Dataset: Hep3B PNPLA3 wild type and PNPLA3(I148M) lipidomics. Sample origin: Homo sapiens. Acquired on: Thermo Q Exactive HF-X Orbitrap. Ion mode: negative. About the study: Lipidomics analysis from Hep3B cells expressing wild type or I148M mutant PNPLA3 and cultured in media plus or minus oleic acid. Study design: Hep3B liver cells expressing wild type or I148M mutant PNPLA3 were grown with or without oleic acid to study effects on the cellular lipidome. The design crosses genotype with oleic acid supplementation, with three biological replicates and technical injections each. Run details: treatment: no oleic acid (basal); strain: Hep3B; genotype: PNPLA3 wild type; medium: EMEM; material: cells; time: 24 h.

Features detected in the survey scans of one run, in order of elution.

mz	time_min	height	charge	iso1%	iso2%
1085.7794	17.72	8.0e4	1	73	31
867.6681	17.72	6.0e4	1	41	-
959.7324	17.74	3.8e4	1	73	-
750.6237	17.75	2.0e5	1	50	-
682.6365	17.75	1.8e5	1	39	-
985.7482	17.75	1.5e5	1	54	26
864.6491	17.75	5.7e4	1	70	-
861.5946	17.75	4.7e4	-	-	-
567.5362	17.79	5.7e4	-	-	-
742.6316	17.79	4.7e4	-	-	-
845.6031	17.79	4.1e4	-	-	-
738.5833	17.79	3.7e4	-	-	-
1011.7640	17.80	2.2e5	1	60	22
1037.7792	17.80	1.0e5	1	63	-
786.6384	17.80	6.7e4	1	53	-
446.9056	17.87	9.5e4	-	-	-
203.9405	17.87	6.1e4	-	-	-
747.6309	17.88	3.1e5	-	-	-
214.4241	17.88	1.4e5	-	-	-
1344.2731	17.88	1.3e5	1	114	-
514.8930	17.88	9.3e4	-	-	-
202.9391	17.88	9.1e4	-	-	-
694.9717	17.88	8.9e4	-	-	-
588.8976	17.88	7.5e4	-	-	-
878.6639	17.88	7.2e4	-	-	-
288.1398	17.88	6.2e4	-	-	-
694.3155	17.88	5.9e4	-	-	-
855.6667	17.88	5.2e4	-	-	-
464.9547	17.88	4.2e4	-	-	-
362.8757	17.88	3.6e4	-	-	-
780.6720	17.90	2.0e5	1	38	-
523.5094	17.90	1.9e5	-	-	-
1334.2427	17.90	1.3e5	1	94	71
668.6133	17.90	6.5e4	-	-	-
302.8291	17.90	5.5e4	-	-	-
728.5576	17.90	5.3e4	-	-	-
230.9859	17.90	5.2e4	-	-	-
1017.8362	17.90	5.2e4	-	-	-
859.7391	17.90	4.8e4	-	-	-
854.6630	17.90	4.4e4	-	-	-
436.9489	17.90	3.9e4	-	-	-
230.9313	17.91	8.9e4	-	-	-
206.9419	17.91	7.1e4	-	-	-
761.6052	17.91	5.0e4	-	-	-
400.9092	17.91	4.9e4	-	-	-
249.0309	17.91	3.7e4	-	-	-
952.7071	17.93	1.3e5	1	68	-
1393.9160	17.93	1.1e5	1	72	-
741.5689	17.93	4.6e4	-	-	-
873.7069	17.94	2.8e5	1	54	-
719.5863	17.94	1.2e5	-	-	-
234.9291	17.94	9.5e4	-	-	-
1444.9357	17.96	6.4e4	-	-	-
242.9944	17.97	3.8e4	-	-	-
902.6661	17.99	3.6e4	1	78	-
875.7127	18.02	5.3e4	-	-	-
748.6175	18.02	4.7e4	-	-	-
385.9386	18.08	5.7e4	-	-	-
896.6351	18.08	5.5e4	1	68	-
720.6515	18.10	2.8e5	1	53	13
788.6390	18.10	2.8e5	1	47	17
763.6040	18.10	1.1e5	-	-	-
720.5902	18.10	5.2e4	-	-	-
656.8853	18.10	4.8e4	-	-	-
737.6423	18.10	3.8e4	-	-	-
776.6392	18.11	2.3e5	-	-	-
708.6518	18.11	2.2e5	-	-	-
1039.9030	18.11	5.7e4	1	59	-
520.9099	18.13	2.2e5	-	-	-
1343.9013	18.13	1.9e5	1	82	34
368.9614	18.16	1.0e5	-	-	-
275.0763	18.16	4.2e4	-	-	-
666.6412	18.17	9.9e4	1	47	-
1469.9466	18.17	9.4e4	1	82	-
734.6290	18.17	5.0e4	-	-	-
764.6395	18.19	2.3e5	1	55	14
878.6646	18.19	1.1e5	1	53	21
686.6227	18.19	3.9e4	-	-	-
1391.8985	18.21	1.1e5	1	82	-
684.4558	18.21	5.0e4	2	85	-
843.5924	18.22	1.3e5	-	-	-
1419.9304	18.24	1.8e5	1	88	-
1496.9648	18.25	4.1e4	-	-	-
296.8929	18.27	3.7e4	-	-	-
743.6322	18.30	4.0e4	-	-	-
1417.9143	18.31	2.7e5	1	82	-
697.4634	18.31	1.2e5	2	71	-
1485.9019	18.31	8.8e4	1	82	41
1553.8893	18.31	6.5e4	1	68	49
1621.8739	18.31	3.9e4	-	-	-
1446.9508	18.33	2.9e5	-	-	-
698.6224	18.33	6.9e4	1	69	54
1467.9292	18.33	5.6e4	1	81	-
692.6566	18.33	4.1e4	-	-	-
721.5866	18.35	4.5e4	-	-	-
1445.9453	18.38	3.2e5	-	-	-
696.6515	18.38	2.4e5	1	52	-
764.6395	18.38	1.1e5	1	55	-
716.6162	18.39	4.9e4	-	-	-
710.4714	18.41	1.2e5	2	72	-
770.5741	18.41	6.8e4	-	-	-
214.4244	18.41	5.7e4	-	-	-
1357.9163	18.41	5.4e4	1	71	-
1579.9052	18.41	5.3e4	1	109	73
1647.8919	18.41	3.8e4	-	-	-
942.7162	18.41	3.7e4	-	-	-
1443.9302	18.42	2.9e5	1	102	-
1511.9176	18.42	9.8e4	1	86	47
706.6724	18.42	6.2e4	-	-	-
841.6270	18.42	4.4e4	-	-	-
1472.9665	18.44	2.0e5	-	-	-
887.7226	18.45	2.3e5	-	-	-
1013.7792	18.45	1.0e5	1	66	26
1039.7952	18.45	8.1e4	1	83	-
1493.9445	18.45	4.2e4	1	83	-
1383.9321	18.47	1.8e5	1	78	29
1471.9613	18.48	2.3e5	-	-	-
248.9449	18.48	6.1e4	-	-	-
537.5251	18.50	2.5e5	1	41	-
210.8836	18.50	4.1e4	-	-	-
818.7246	18.50	4.1e4	-	-	-
888.7257	18.51	1.6e5	1	38	-
820.7392	18.51	6.2e4	1	46	-
637.5893	18.51	5.5e4	-	-	-
1537.9324	18.53	7.2e4	1	70	39
723.4773	18.53	6.7e4	2	91	-
249.0336	18.53	4.6e4	-	-	-
1469.9452	18.54	1.9e5	1	92	-
1409.9493	18.57	2.4e5	1	98	46
1431.9304	18.57	4.7e4	1	79	-
748.6457	18.59	2.9e5	1	57	14
795.6354	18.59	5.8e4	-	-	-
848.6747	18.59	4.7e4	1	65	-
670.6280	18.59	4.7e4	-	-	-
595.5675	18.60	4.9e4	-	-	-
248.8914	18.60	4.0e4	-	-	-
1345.9153	18.62	1.0e5	1	80	36
917.7049	18.62	6.1e4	-	-	-
227.0922	18.63	5.4e4	-	-	-
1393.9146	18.65	1.1e5	1	78	-
795.5882	18.65	4.1e4	-	-	-
712.6378	18.66	1.3e5	-	-	-
890.6868	18.66	1.2e5	-	-	-
1497.9759	18.66	9.4e4	1	103	-
214.4208	18.66	6.5e4	-	-	-
739.6575	18.66	6.1e4	-	-	-
1435.9668	18.67	1.8e5	1	82	47
916.7021	18.67	1.1e5	-	-	-
676.6607	18.67	5.2e4	-	-	-
698.4715	18.70	1.1e5	2	92	-
1623.8917	18.70	4.4e4	-	-	-
740.6619	18.70	3.8e4	-	-	-
762.6004	18.72	1.9e5	-	-	-
1487.9184	18.72	1.1e5	1	102	52
1555.9047	18.72	7.2e4	1	81	60
891.6899	18.72	6.4e4	-	-	-
742.6321	18.72	6.2e4	-	-	-
248.8859	18.73	4.2e4	-	-	-
816.6077	18.73	3.8e4	-	-	-
552.5443	18.76	9.9e4	-	-	-
1461.9872	18.76	4.1e4	-	-	-
299.2590	18.76	4.0e4	-	-	-
688.9575	18.76	3.7e4	2	57	-
711.9809	18.79	1.5e5	2	53	-
1495.9598	18.79	6.6e4	1	80	-
1500.9972	18.79	5.7e4	1	48	-
820.7408	18.79	5.4e4	-	-	-
1649.9086	18.79	4.9e4	1	106	51
1474.9818	18.81	3.1e5	-	-	-
1513.9327	18.81	1.7e5	1	108	38
1581.9194	18.81	8.8e4	1	106	-
1476.9890	18.81	7.3e4	-	-	-
840.6213	18.81	6.8e4	-	-	-
808.7406	18.81	5.4e4	-	-	-
1507.9138	18.81	4.9e4	1	100	48
1011.8137	18.81	4.2e4	-	-	-
482.3357	18.81	3.7e4	-	-	-
1359.9326	18.81	3.6e4	-	-	-
473.2824	18.82	1.0e5	1	40	-
1575.8998	18.82	5.1e4	-	-	-
711.4791	18.84	2.0e5	1	41	-
834.7559	18.84	5.1e4	-	-	-
659.4541	18.84	4.8e4	-	-	-
581.1379	18.84	3.8e4	-	-	-
713.6199	18.85	8.7e4	-	-	-
294.1792	18.85	6.9e4	-	-	-
1530.9143	18.85	4.2e4	1	68	-
248.8903	18.85	3.9e4	-	-	-
1385.9482	18.87	1.2e5	1	81	-
861.5926	18.87	7.1e4	-	-	-
214.4241	18.87	7.0e4	-	-	-
242.1759	18.87	5.2e4	-	-	-
856.6794	18.87	3.7e4	-	-	-
859.5878	18.88	2.6e5	-	-	-
610.5612	18.88	7.0e4	-	-	-
551.5408	18.90	2.0e5	-	-	-
839.6183	18.90	8.7e4	-	-	-
297.1621	18.90	4.2e4	-	-	-
724.4869	18.91	1.4e5	2	91	-
1539.9477	18.91	1.2e5	1	74	41
